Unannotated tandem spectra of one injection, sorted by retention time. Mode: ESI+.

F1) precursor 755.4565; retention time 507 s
m/e, norm. int.
117.093, 69
159.139, 93
173.154, 237
175.129, 84
214.158, 79
231.199, 153
233.178, 151
269.710, 60
273.203, 60
291.213, 93
301.223, 105
330.744, 67
365.134, 999
366.141, 227
367.139, 76
417.807, 60
752.071, 103
752.569, 110

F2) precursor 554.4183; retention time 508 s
m/e, norm. int.
115.110, 88
173.153, 136
185.135, 67
214.155, 105
231.197, 65
243.176, 112
272.197, 69
272.697, 52
542.389, 229
542.893, 273
543.393, 173
543.897, 63
544.392, 52
550.902, 663
551.407, 999
551.908, 715
552.408, 237
552.912, 51

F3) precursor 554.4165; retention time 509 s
m/e, norm. int.
115.112, 83
173.153, 236
185.136, 51
214.155, 123
231.194, 66
243.176, 87
272.198, 102
272.699, 52
301.218, 80
301.721, 60
542.392, 177
542.893, 245
543.393, 199
550.905, 558
551.407, 999
551.908, 632
552.408, 178
552.911, 56

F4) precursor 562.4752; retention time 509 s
m/e, norm. int.
139.068, 250
173.153, 647
248.887, 250
251.166, 272
283.747, 306
291.213, 272
321.126, 272
550.378, 545
550.884, 545
551.381, 987
551.891, 465
553.929, 692
554.434, 567
554.933, 420
558.892, 636
559.390, 999
559.894, 942
560.870, 454

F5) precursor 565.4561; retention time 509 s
m/e, norm. int.
160.141, 93
173.153, 222
314.258, 101
338.114, 101
396.904, 105
539.912, 214
540.413, 171
542.397, 101
553.919, 183
554.431, 175
554.931, 144
555.437, 101
561.870, 144
562.441, 933
562.863, 121
562.944, 999
563.385, 144
563.446, 377

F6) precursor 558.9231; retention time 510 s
m/e, norm. int.
115.107, 185
117.091, 239
173.153, 317
280.181, 138
289.237, 221
309.710, 150
338.217, 150
341.776, 144
436.295, 144
475.129, 155
550.376, 999
550.883, 329
551.377, 203
551.881, 317
553.926, 281
554.944, 144
555.391, 191
555.879, 251

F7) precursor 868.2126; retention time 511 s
m/e, norm. int.
101.094, 432
115.110, 738
116.122, 239
117.091, 636
131.072, 250
173.152, 999
175.135, 295
215.070, 239
231.196, 386
233.175, 250
252.179, 250
347.267, 239
407.328, 239
415.324, 239
503.349, 239
759.898, 273
853.569, 329
860.152, 318

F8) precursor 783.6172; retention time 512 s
m/e, norm. int.
115.110, 74
116.118, 56
117.093, 116
137.108, 52
173.155, 146
185.132, 83
189.113, 51
231.195, 65
270.213, 51
291.210, 56
414.830, 47
729.533, 47
772.597, 81
773.086, 135
780.594, 799
781.096, 999
781.597, 426
782.099, 229

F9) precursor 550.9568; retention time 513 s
m/e, norm. int.
115.111, 185
117.091, 93
173.154, 323
231.195, 97
233.176, 74
269.721, 106
272.197, 61
298.739, 102
299.241, 61
330.241, 65
539.915, 788
540.415, 505
540.917, 183
542.392, 251
542.893, 295
548.427, 999
548.928, 652
549.433, 217

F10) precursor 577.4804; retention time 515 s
m/e, norm. int.
117.095, 169
173.150, 702
175.134, 459
212.181, 169
216.168, 162
231.195, 486
269.720, 216
270.220, 317
298.770, 182
327.765, 169
385.800, 250
404.976, 169
541.431, 202
568.935, 999
569.442, 526
569.934, 216
570.434, 229
571.911, 601

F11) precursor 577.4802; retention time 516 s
m/e, norm. int.
115.112, 235
117.092, 126
173.154, 349
175.132, 177
231.196, 179
232.198, 82
233.176, 109
269.722, 191
289.240, 86
298.740, 156
327.762, 105
328.258, 82
356.785, 90
568.934, 999
569.435, 728
569.937, 444
571.414, 259
571.911, 261

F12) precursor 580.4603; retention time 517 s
m/e, norm. int.
115.111, 96
117.093, 147
173.153, 267
231.196, 127
233.173, 96
243.175, 115
269.720, 131
298.742, 94
347.275, 109
568.936, 374
569.434, 550
569.938, 165
570.442, 111
571.410, 418
577.446, 999
577.950, 693
578.449, 536
578.950, 219

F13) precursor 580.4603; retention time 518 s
m/e, norm. int.
115.111, 169
117.091, 116
173.153, 298
214.154, 108
231.195, 178
233.175, 108
243.177, 85
269.720, 115
298.740, 103
568.935, 368
569.436, 301
569.937, 210
571.411, 174
571.912, 205
577.449, 777
577.949, 999
578.450, 529
578.953, 149

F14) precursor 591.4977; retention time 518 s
m/e, norm. int.
115.111, 515
129.993, 333
173.156, 363
243.171, 348
249.155, 439
315.221, 394
347.716, 394
458.859, 379
570.930, 409
571.419, 333
579.906, 484
580.899, 363
582.451, 379
583.461, 636
587.754, 379
588.416, 484
588.910, 878
589.393, 999

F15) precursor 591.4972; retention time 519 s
m/e, norm. int.
115.112, 248
173.154, 205
231.194, 220
233.181, 198
365.133, 326
371.303, 290
568.935, 184
582.948, 397
583.442, 446
583.950, 276
587.910, 347
588.090, 298
588.377, 283
588.413, 262
588.916, 999
589.384, 312
589.416, 198
589.737, 220

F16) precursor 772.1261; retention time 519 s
m/e, norm. int.
115.111, 731
117.090, 380
173.153, 999
174.154, 268
227.204, 209
231.195, 567
232.194, 283
234.176, 283
269.715, 343
289.236, 611
291.216, 224
327.754, 417
347.277, 238
356.786, 313
359.251, 358
386.308, 306
524.477, 194
763.561, 201

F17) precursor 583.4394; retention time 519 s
m/e, norm. int.
115.111, 66
173.154, 101
214.154, 71
231.194, 77
243.174, 107
272.196, 74
289.236, 30
301.217, 49
485.338, 34
571.414, 167
571.916, 195
572.415, 117
572.916, 57
579.926, 780
580.427, 999
580.929, 879
581.431, 240
581.930, 50

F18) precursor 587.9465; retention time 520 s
m/e, norm. int.
107.968, 303
173.155, 431
233.174, 541
280.188, 257
331.739, 257
481.896, 266
482.848, 275
579.106, 339
579.404, 999
579.909, 624
580.408, 339
581.108, 293
582.954, 330
584.408, 669
584.777, 257
585.417, 284
586.100, 330
586.439, 367

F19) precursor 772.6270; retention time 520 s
m/e, norm. int.
115.112, 290
117.091, 210
173.155, 999
174.158, 210
175.133, 235
231.196, 804
233.173, 624
269.717, 240
270.219, 290
289.235, 235
301.217, 230
327.760, 384
329.260, 195
330.238, 235
357.286, 215
385.803, 230
444.342, 185
764.073, 190

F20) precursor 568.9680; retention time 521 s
m/e, norm. int.
115.111, 468
117.091, 153
173.154, 999
175.133, 168
214.155, 147
231.195, 304
233.176, 241
241.201, 127
243.177, 148
269.718, 456
270.220, 116
272.196, 133
289.238, 138
298.740, 309
299.241, 183
301.217, 126
327.763, 157
356.781, 116

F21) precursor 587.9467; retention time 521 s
m/e, norm. int.
115.111, 346
117.092, 263
173.154, 692
231.195, 275
233.179, 295
251.166, 320
280.182, 378
568.929, 250
579.395, 999
579.901, 884
581.094, 288
582.949, 628
583.449, 365
583.901, 359
584.406, 359
584.914, 371
586.103, 339
586.437, 391

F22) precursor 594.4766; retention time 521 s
m/e, norm. int.
115.112, 67
117.093, 64
173.152, 76
175.135, 67
231.196, 84
289.234, 57
347.273, 62
569.925, 62
582.951, 136
583.452, 133
583.954, 102
590.893, 198
591.388, 140
591.463, 496
591.903, 86
591.965, 999
592.470, 591
592.971, 127

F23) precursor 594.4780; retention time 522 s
m/e, norm. int.
115.111, 82
173.155, 107
174.162, 68
227.203, 132
231.192, 56
568.941, 74
569.434, 73
582.944, 113
583.449, 138
583.954, 160
590.890, 113
591.390, 98
591.463, 615
591.890, 82
591.963, 999
592.396, 62
592.467, 376
592.972, 132

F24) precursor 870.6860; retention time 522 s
m/e, norm. int.
115.112, 178
117.091, 274
173.155, 332
174.154, 68
175.132, 72
231.198, 119
232.197, 61
233.173, 68
289.235, 68
299.234, 55
371.238, 63
582.919, 78
599.448, 68
867.653, 899
867.893, 70
868.156, 999
868.656, 932
869.158, 463

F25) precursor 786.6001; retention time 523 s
m/e, norm. int.
115.112, 29
117.092, 23
173.154, 85
174.155, 53
185.133, 23
214.154, 24
231.194, 39
233.174, 31
272.192, 24
487.326, 23
582.914, 22
774.565, 22
782.607, 24
783.071, 780
783.573, 999
784.074, 780
784.576, 317
785.074, 63

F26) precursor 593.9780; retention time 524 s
m/e, norm. int.
117.092, 58
173.153, 192
227.197, 75
231.198, 53
347.276, 74
568.922, 90
569.428, 68
582.953, 132
583.454, 52
583.951, 85
590.392, 248
590.891, 145
590.940, 55
591.392, 124
591.463, 936
591.727, 49
591.966, 999
592.467, 490

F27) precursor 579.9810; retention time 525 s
m/e, norm. int.
115.112, 130
117.091, 95
173.154, 260
231.196, 112
233.173, 77
269.720, 107
272.197, 55
298.742, 102
327.760, 51
568.934, 473
569.437, 382
569.939, 117
571.412, 183
571.914, 114
572.416, 57
577.448, 999
577.949, 846
578.450, 324

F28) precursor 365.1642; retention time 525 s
m/e, norm. int.
129.049, 832
149.026, 999
158.965, 541
179.088, 957
186.093, 791
219.127, 874
243.102, 874

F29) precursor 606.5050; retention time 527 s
m/e, norm. int.
117.091, 802
173.154, 575
174.143, 348
175.130, 515
179.137, 333
233.172, 378
270.221, 333
291.210, 348
296.239, 333
298.743, 409
307.747, 378
414.817, 394
415.328, 333
597.952, 711
598.457, 999
598.959, 848
599.460, 530
600.430, 545

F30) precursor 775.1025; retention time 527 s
m/e, norm. int.
115.112, 289
117.091, 313
173.153, 370
175.132, 252
231.196, 228
232.200, 129
233.173, 191
243.176, 101
269.720, 147
289.236, 142
291.219, 88
298.740, 211
327.760, 155
330.238, 94
772.080, 812
772.583, 999
773.081, 348
773.586, 220

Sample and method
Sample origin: Homo sapiens
Instrument: maXis
Material: skin swab
Study: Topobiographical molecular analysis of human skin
